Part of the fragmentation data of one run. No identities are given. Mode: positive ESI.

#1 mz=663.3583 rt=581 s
57.0707 (9), 78.9222 (3), 86.0969 (10), 125.0002 (3), 184.0731 (57), 185.0762 (12), 217.0177 (100), 251.0466 (3), 327.0770 (28), 383.1413 (21), 439.2012 (26), 469.3275 (67), 470.3263 (4), 495.2666 (46), 551.3252 (16), 607.3896 (13), 611.1191 (3), 659.9551 (3)

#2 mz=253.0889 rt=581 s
59.0612 (100), 108.9268 (43), 116.9681 (43), 126.9369 (6), 132.9628 (12), 150.9733 (3), 168.9838 (26), 195.0359 (42), 211.0307 (4)

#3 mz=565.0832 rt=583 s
58.0658 (2), 89.0603 (7), 116.9681 (61), 118.9837 (5), 133.0858 (3), 134.9784 (3), 159.0146 (2), 184.8552 (4), 195.0360 (100), 268.9498 (8), 310.9960 (6), 329.0073 (8), 353.0440 (3), 370.4040 (8), 371.0539 (67), 372.0583 (3), 547.3283 (2)

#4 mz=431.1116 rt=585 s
85.0654 (3), 90.9771 (4), 116.9681 (100), 134.9790 (9), 152.9888 (3), 195.0359 (97), 237.0826 (77), 238.0871 (2)

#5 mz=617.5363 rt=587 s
57.0706 (3), 104.1073 (8), 125.0712 (4), 126.0550 (2), 208.1438 (6), 209.1282 (13), 218.1288 (7), 292.2016 (32), 554.4688 (5), 572.4780 (100), 573.4804 (14), 617.5389 (15)

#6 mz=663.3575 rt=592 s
57.0706 (6), 86.0969 (2), 92.0214 (11), 154.0216 (3), 184.0734 (6), 195.0366 (4), 217.0175 (100), 246.2023 (3), 251.0431 (3), 327.0777 (16), 371.1012 (2), 383.1423 (19), 439.2032 (32), 469.3286 (64), 470.3325 (12), 495.2661 (49), 551.3289 (10), 607.3926 (21)

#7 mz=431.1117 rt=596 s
85.0652 (3), 116.9680 (100), 134.9786 (7), 152.9890 (2), 195.0359 (92), 237.0825 (80)

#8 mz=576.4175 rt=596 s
57.0707 (9), 251.0461 (64), 252.0501 (2), 307.1089 (61), 308.1133 (3), 363.1713 (100), 364.1737 (8), 419.2334 (33), 420.2362 (3), 475.2965 (57), 476.3007 (7), 520.3545 (73), 521.3572 (9)

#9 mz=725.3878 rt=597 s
116.9681 (62), 134.9785 (2), 184.0733 (11), 195.0359 (100), 196.0402 (2)

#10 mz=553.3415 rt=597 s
59.0612 (6), 69.0705 (3), 71.0862 (4), 83.0859 (4), 85.1012 (2), 133.1009 (4), 179.9773 (2), 330.9798 (3), 351.7555 (3), 372.3480 (3), 392.0092 (3), 420.7347 (3), 441.2150 (15), 497.2783 (100), 498.2828 (9), 534.5962 (4)

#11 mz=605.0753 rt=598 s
74.0971 (81), 92.0225 (3), 217.0177 (100), 411.0461 (3)

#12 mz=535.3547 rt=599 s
57.0707 (16), 60.0814 (3), 88.0762 (3), 251.0463 (100), 252.0494 (5), 307.1091 (68), 308.1115 (4), 363.1713 (94), 364.1749 (6), 419.2339 (46), 420.2368 (4), 475.2968 (43), 476.3016 (5)

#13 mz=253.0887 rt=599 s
59.0612 (100), 108.9268 (32), 116.9681 (40), 126.9372 (4), 132.9627 (8), 150.9558 (3), 168.9838 (19), 195.0361 (49), 211.0296 (2)

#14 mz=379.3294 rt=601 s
69.0705 (3), 71.0864 (3), 73.0290 (3), 83.0222 (100), 83.0858 (3), 89.0601 (4), 92.0184 (6), 92.0244 (10), 283.0524 (2), 296.3312 (13), 306.6746 (2), 319.2960 (16), 338.3431 (3), 339.3354 (3), 359.0301 (2), 379.3291 (61)

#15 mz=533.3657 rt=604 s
59.0611 (15), 92.0225 (3), 95.0858 (2), 116.9681 (49), 134.9783 (3), 195.0359 (100), 196.0396 (3), 235.0782 (37), 475.3119 (11)

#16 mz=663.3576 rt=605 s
57.0706 (4), 59.0611 (7), 92.0220 (6), 184.0729 (6), 217.0178 (100), 218.0216 (2), 327.0772 (6), 383.1389 (11), 439.2031 (13), 469.3283 (68), 470.3327 (9), 495.2662 (23), 551.3271 (8), 607.3898 (11), 621.4454 (4)

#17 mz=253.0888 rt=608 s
59.0612 (100), 108.9267 (8), 116.9681 (39), 132.9631 (2), 134.9788 (2), 168.9838 (4), 195.0359 (43)

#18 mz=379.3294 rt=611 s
66.0198 (2), 69.0704 (3), 73.0289 (3), 83.0222 (100), 89.0602 (12), 90.9772 (4), 92.0189 (4), 92.0238 (4), 241.0521 (3), 296.3323 (4), 319.2972 (25), 379.3287 (67)

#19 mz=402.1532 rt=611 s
69.0454 (4), 70.0534 (17), 83.0610 (10), 92.0195 (6), 105.0704 (5), 108.0808 (4), 118.0652 (4), 173.0210 (12), 198.0530 (4), 200.0673 (7), 212.0677 (4), 216.0629 (8), 229.0950 (9), 241.0938 (20), 257.0887 (8), 374.1472 (100), 375.1498 (10), 402.1546 (15)

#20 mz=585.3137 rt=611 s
59.0612 (12), 92.0240 (4), 116.9681 (71), 195.0359 (100)

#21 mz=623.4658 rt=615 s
57.0706 (8), 92.0213 (3), 159.0317 (4), 242.1051 (11), 243.0889 (13), 252.0897 (5), 326.1629 (40), 606.4390 (100), 607.4421 (15)

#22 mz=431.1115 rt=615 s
90.9769 (4), 92.0182 (2), 92.0240 (4), 116.9681 (100), 134.9785 (6), 152.9887 (2), 165.0907 (3), 195.0359 (84), 237.0826 (64)

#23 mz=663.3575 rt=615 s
59.0611 (2), 184.0734 (3), 217.0176 (100), 327.0770 (10), 383.1404 (11), 439.2020 (10), 469.3281 (54), 470.3348 (8), 495.2646 (19), 551.3284 (5), 607.3907 (9)

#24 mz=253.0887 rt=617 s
59.0611 (100), 108.9267 (33), 116.9681 (47), 126.9369 (6), 132.9628 (13), 150.9555 (3), 168.9838 (26), 193.0028 (3), 195.0359 (45), 211.0307 (3)

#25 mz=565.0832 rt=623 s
85.0289 (3), 89.0601 (5), 116.9681 (56), 118.9837 (4), 133.0859 (3), 134.9781 (3), 159.0145 (4), 184.8557 (3), 192.8974 (2), 195.0359 (100), 196.0392 (2), 268.9490 (6), 310.9961 (6), 329.0068 (10), 353.0429 (4), 371.0538 (65), 372.0575 (4)

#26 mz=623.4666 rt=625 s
57.0707 (10), 71.0863 (2), 81.0705 (3), 91.0550 (4), 92.0231 (14), 95.0859 (2), 104.1076 (2), 159.0320 (3), 184.0729 (3), 242.1050 (11), 243.0895 (11), 326.1628 (26), 339.7687 (2), 365.2125 (2), 523.9215 (2), 606.4390 (100), 607.4465 (15)

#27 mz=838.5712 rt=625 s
86.0969 (16), 124.9999 (9), 184.0732 (100), 838.5679 (11)

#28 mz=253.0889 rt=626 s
59.0612 (100), 92.0240 (5), 108.9268 (43), 116.9682 (49), 126.9372 (8), 132.9629 (15), 150.9555 (4), 168.9839 (30), 193.0025 (4), 195.0360 (45)

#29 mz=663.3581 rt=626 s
57.0706 (10), 184.0735 (14), 217.0176 (100), 327.0779 (21), 383.1395 (16), 439.2011 (22), 469.3270 (50), 470.3289 (10), 495.2655 (35), 496.2734 (3), 551.3255 (12), 607.3841 (17)

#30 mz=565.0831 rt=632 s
89.0602 (6), 116.9681 (58), 118.9838 (4), 133.0855 (2), 134.9786 (2), 159.0145 (3), 184.8559 (3), 195.0360 (100), 196.0394 (2), 268.9495 (8), 310.9961 (6), 329.0071 (10), 353.0441 (3), 371.0540 (66), 372.0584 (3)

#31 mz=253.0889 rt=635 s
59.0612 (100), 108.9268 (40), 116.9682 (48), 126.9371 (5), 132.9629 (13), 168.9838 (27), 195.0360 (44)

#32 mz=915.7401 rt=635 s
71.0097 (2), 184.0732 (4), 243.8047 (2), 302.0765 (3), 469.3244 (100), 469.3689 (81), 470.3253 (12), 470.3779 (5), 677.5609 (3), 744.9962 (3), 762.2018 (3)

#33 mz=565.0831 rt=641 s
89.0601 (4), 116.9681 (60), 118.9837 (3), 133.0860 (2), 159.0146 (3), 184.8559 (4), 192.8976 (2), 195.0359 (100), 196.0395 (3), 211.1798 (3), 268.9492 (6), 310.9959 (6), 329.0069 (9), 353.0441 (3), 371.0538 (70), 372.0568 (4)

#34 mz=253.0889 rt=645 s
59.0612 (100), 92.0224 (4), 108.9268 (35), 116.9681 (45), 126.9369 (7), 132.9631 (12), 168.9838 (27), 195.0358 (41)

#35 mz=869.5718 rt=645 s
86.0969 (13), 124.9997 (7), 184.0731 (100), 675.5431 (11), 676.5492 (2)

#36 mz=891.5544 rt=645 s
71.0735 (6), 86.0970 (34), 92.0237 (7), 146.9816 (25), 184.0732 (6), 474.4679 (2), 514.4592 (72), 515.4603 (11), 638.4525 (30), 697.5254 (100), 698.5275 (17)

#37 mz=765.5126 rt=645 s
60.0816 (2), 67.0547 (2), 71.0736 (10), 86.0969 (54), 92.0226 (6), 146.9815 (44), 184.0729 (82), 230.0015 (3), 514.4589 (86), 515.4634 (13), 530.2580 (3), 582.4812 (5), 638.4499 (31), 697.5239 (100), 698.5243 (15)

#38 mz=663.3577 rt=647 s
57.0707 (6), 92.0203 (4), 94.0383 (3), 165.9808 (3), 174.0283 (3), 184.0733 (4), 214.2449 (3), 217.0175 (100), 255.9998 (3), 327.0776 (21), 383.1414 (20), 439.2030 (30), 469.3282 (69), 470.3350 (4), 495.2657 (48), 551.3282 (21), 607.3909 (22)

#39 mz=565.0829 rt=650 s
89.0602 (4), 116.9681 (60), 118.9837 (4), 134.9783 (2), 159.0146 (3), 184.8559 (3), 192.8978 (2), 195.0360 (100), 196.0395 (3), 268.9494 (7), 310.9966 (6), 329.0070 (10), 353.0445 (3), 371.0540 (63), 372.0569 (3)

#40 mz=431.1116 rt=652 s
71.0862 (3), 92.0237 (5), 116.9681 (95), 134.9787 (11), 151.0754 (6), 152.9895 (3), 165.0912 (4), 167.0699 (15), 195.0360 (100), 207.1023 (3), 237.0826 (89), 238.0854 (3)

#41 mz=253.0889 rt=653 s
59.0612 (100), 108.9268 (38), 116.9681 (44), 126.9371 (6), 132.9630 (10), 168.9838 (25), 193.0030 (3), 195.0360 (45), 211.0312 (4)

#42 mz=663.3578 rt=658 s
57.0708 (12), 92.0220 (13), 122.0165 (3), 184.0733 (7), 217.0177 (100), 325.1223 (3), 327.0775 (26), 343.9160 (3), 383.1400 (34), 439.2016 (29), 469.3288 (54), 495.2658 (53), 551.3308 (17), 551.7823 (3), 607.3971 (20)

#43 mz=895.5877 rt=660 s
86.0970 (15), 124.9999 (8), 184.0732 (100), 185.0765 (2), 701.5587 (15), 702.5597 (2)

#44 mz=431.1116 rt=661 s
116.9682 (90), 134.9785 (9), 152.9888 (3), 165.0537 (2), 167.0703 (6), 195.0361 (100), 237.0623 (2), 237.0828 (79), 237.1074 (3)

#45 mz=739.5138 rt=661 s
66.9334 (2), 71.0738 (7), 84.0634 (3), 86.0970 (63), 92.0232 (17), 116.9680 (3), 162.9554 (47), 184.0739 (16), 193.8038 (3), 195.0355 (5), 541.5369 (3), 556.4457 (3), 680.4409 (48), 739.5153 (100)

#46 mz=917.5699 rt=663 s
71.0735 (4), 86.0970 (30), 146.9817 (30), 184.0735 (3), 280.2636 (2), 500.4788 (3), 540.4747 (74), 541.4789 (10), 664.4666 (24), 665.4705 (4), 723.5402 (100), 724.5432 (17)

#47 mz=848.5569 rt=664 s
60.0815 (3), 86.0969 (18), 124.9999 (10), 184.0732 (100), 185.0771 (3), 848.5536 (12)

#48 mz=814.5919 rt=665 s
60.0816 (2), 86.0968 (18), 92.0214 (5), 104.1077 (2), 124.9999 (9), 184.0731 (100), 544.3398 (15)

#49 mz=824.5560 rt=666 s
60.0815 (3), 86.0969 (19), 124.9998 (10), 184.0731 (100), 824.5569 (12)

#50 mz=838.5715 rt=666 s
86.0970 (16), 92.0214 (10), 125.0000 (12), 184.0732 (100), 838.5707 (6)

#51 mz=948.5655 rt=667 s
86.0969 (16), 124.9999 (9), 184.0732 (100), 185.0769 (2), 754.5370 (26), 755.5401 (5)

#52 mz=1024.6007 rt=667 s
71.0736 (3), 86.0970 (19), 124.9998 (12), 184.0731 (100), 830.5684 (31), 831.5734 (6)

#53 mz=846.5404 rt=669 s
60.0816 (5), 86.0970 (33), 92.0237 (5), 124.9999 (14), 146.9815 (15), 184.0732 (100), 627.4957 (14), 787.4636 (5)

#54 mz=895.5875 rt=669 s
86.0969 (13), 124.9998 (8), 184.0731 (100), 701.5584 (13), 702.5624 (2)

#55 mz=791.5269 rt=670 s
60.0531 (2), 71.0735 (3), 86.0969 (52), 104.1072 (2), 124.9989 (2), 146.9818 (40), 184.0733 (28), 310.3101 (14), 540.4744 (97), 541.4762 (16), 559.9381 (3), 618.8899 (2), 664.4664 (24), 709.3942 (3), 723.5402 (100), 724.5510 (16), 791.5270 (4)

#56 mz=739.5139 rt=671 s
71.0736 (5), 86.0969 (62), 92.0216 (4), 154.1524 (3), 162.9555 (61), 184.0734 (59), 316.7201 (3), 680.4397 (40), 681.4407 (6), 739.5148 (100)

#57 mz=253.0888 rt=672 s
59.0612 (100), 92.0234 (2), 108.9268 (43), 116.9681 (51), 126.9368 (5), 132.9630 (13), 150.9557 (4), 168.9837 (28), 195.0358 (48), 211.0309 (2)

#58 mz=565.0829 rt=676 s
89.0602 (5), 116.9681 (70), 118.9837 (5), 133.0856 (2), 134.9786 (2), 159.0145 (3), 184.8557 (3), 192.8978 (2), 195.0359 (100), 196.0397 (3), 268.9491 (7), 310.9964 (6), 329.0069 (10), 353.0431 (3), 371.0538 (72), 372.0579 (4)

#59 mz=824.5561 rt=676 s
60.0815 (4), 86.0969 (19), 124.9997 (9), 184.0730 (100), 824.5557 (13)

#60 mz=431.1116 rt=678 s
85.0652 (4), 116.9681 (100), 134.9790 (10), 195.0361 (83), 196.0394 (2), 237.0828 (74)

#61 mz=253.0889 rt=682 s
59.0612 (100), 92.0227 (3), 108.9268 (40), 116.9682 (43), 126.9373 (7), 132.9629 (10), 150.9552 (4), 168.9838 (25), 193.0030 (3), 195.0362 (43), 211.0306 (3)

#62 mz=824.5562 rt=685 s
60.0815 (3), 86.0969 (19), 124.9998 (9), 184.0731 (100), 824.5563 (13)

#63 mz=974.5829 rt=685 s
86.0970 (17), 124.9999 (10), 184.0732 (100), 185.0769 (2), 780.5527 (25), 781.5543 (5)

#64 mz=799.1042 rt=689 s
86.0970 (6), 92.0189 (4), 92.0248 (3), 125.0001 (2), 184.0732 (27), 217.0177 (100), 218.0224 (2), 411.0464 (25)

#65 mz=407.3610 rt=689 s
57.0708 (9), 73.0292 (7), 77.9530 (5), 83.0221 (100), 87.9046 (5), 92.0239 (25), 133.0859 (7), 195.1236 (6), 237.8400 (6), 298.0582 (5), 324.3624 (43), 347.3275 (12), 362.4472 (6), 367.3714 (7), 399.4340 (6), 407.3603 (62)

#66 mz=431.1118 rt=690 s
92.0237 (8), 116.9681 (100), 134.9787 (8), 167.0696 (3), 195.0359 (77), 196.0396 (3), 215.8409 (2), 237.0825 (62), 238.0860 (3), 254.0981 (2)

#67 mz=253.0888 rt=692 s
59.0612 (100), 108.9268 (40), 116.9681 (49), 126.9372 (6), 132.9629 (13), 168.9839 (24), 193.0030 (4), 195.0360 (45)

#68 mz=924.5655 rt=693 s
86.0970 (13), 124.9998 (6), 184.0731 (100), 730.5374 (24), 731.5414 (4)

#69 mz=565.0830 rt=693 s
89.0601 (5), 116.9681 (68), 118.9838 (4), 133.0854 (3), 134.9785 (2), 159.0147 (3), 184.8554 (4), 192.8970 (2), 195.0360 (100), 196.0400 (2), 268.9499 (8), 310.9964 (6), 329.0070 (10), 353.0421 (2), 371.0538 (67), 372.0572 (4)

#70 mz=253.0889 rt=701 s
59.0612 (100), 92.0211 (4), 108.9268 (40), 116.9681 (41), 126.9370 (7), 132.9629 (11), 150.9558 (4), 168.9840 (26), 193.0023 (2), 195.0360 (41), 211.0303 (2)

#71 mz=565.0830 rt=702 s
89.0602 (4), 116.9682 (59), 118.9838 (5), 134.9786 (2), 159.0149 (3), 184.8558 (4), 192.8974 (2), 195.0361 (100), 196.0396 (2), 268.9497 (6), 310.9965 (6), 329.0067 (9), 353.0431 (3), 371.0540 (71), 372.0574 (4)

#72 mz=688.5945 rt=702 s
86.0970 (4), 92.0199 (2), 116.9682 (13), 184.0733 (36), 195.0360 (10), 237.0825 (12), 452.5186 (100), 453.5220 (14)

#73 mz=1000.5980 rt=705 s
86.0970 (16), 124.9999 (12), 184.0732 (100), 806.5686 (30), 807.5702 (6)

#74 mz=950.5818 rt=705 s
86.0969 (16), 125.0000 (9), 184.0732 (100), 185.0762 (2), 756.5524 (26), 757.5553 (4)

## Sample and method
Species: Homo sapiens
Instrument: Q-Exactive MS
Study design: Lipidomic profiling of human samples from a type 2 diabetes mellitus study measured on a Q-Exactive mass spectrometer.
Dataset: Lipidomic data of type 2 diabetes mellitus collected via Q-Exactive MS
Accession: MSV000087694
